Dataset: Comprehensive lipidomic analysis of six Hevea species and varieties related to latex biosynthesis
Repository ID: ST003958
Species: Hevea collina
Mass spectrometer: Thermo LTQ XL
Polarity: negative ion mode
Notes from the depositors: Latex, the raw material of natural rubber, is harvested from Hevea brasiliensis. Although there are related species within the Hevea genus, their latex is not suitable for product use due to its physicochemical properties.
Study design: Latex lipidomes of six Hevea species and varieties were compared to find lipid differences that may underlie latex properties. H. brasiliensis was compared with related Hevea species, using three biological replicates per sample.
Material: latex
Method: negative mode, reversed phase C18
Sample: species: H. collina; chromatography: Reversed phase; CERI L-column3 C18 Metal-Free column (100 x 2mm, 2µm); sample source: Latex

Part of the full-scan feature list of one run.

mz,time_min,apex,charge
1262.7,0.23,2.3e3,-
249.1,0.40,1.4e4,1
211.0,0.51,3.0e3,-
1190.6,0.55,2.1e3,-
250.2,0.67,2.5e3,-
425.1,0.72,2.5e3,-
880.4,0.73,2.1e3,-
304.9,0.77,1.8e3,-
233.2,0.92,7.2e3,-
502.1,0.92,2.6e3,-
1262.7,1.00,2.6e3,-
880.4,1.00,2.3e3,-
544.1,1.04,2.5e3,-
280.5,1.04,1.3e3,-
250.2,1.05,3.2e3,-
387.1,1.06,3.0e3,-
1190.6,1.07,2.1e3,-
249.1,1.10,1.5e4,-
1146.0,1.13,2.4e3,-
501.1,1.20,1.4e4,1
425.1,1.20,4.1e3,-
341.1,1.23,5.9e3,-
543.1,1.29,7.9e3,-
233.1,1.29,6.2e3,-
291.4,1.36,1.3e3,-
643.0,1.41,1.8e3,-
210.9,1.44,3.3e3,-
641.1,1.46,1.2e4,-
1146.0,1.46,2.4e3,-
1106.1,1.53,3.6e3,-
233.2,1.59,7.5e3,-
502.1,1.60,3.1e3,-
250.2,1.61,2.1e3,-
425.1,1.69,2.9e3,-
544.1,1.69,2.1e3,-
1129.3,1.81,7.5e3,-
425.1,1.86,2.7e3,-
214.9,1.97,2.2e3,-
1262.7,1.99,2.4e3,-
250.1,2.01,3.7e3,-
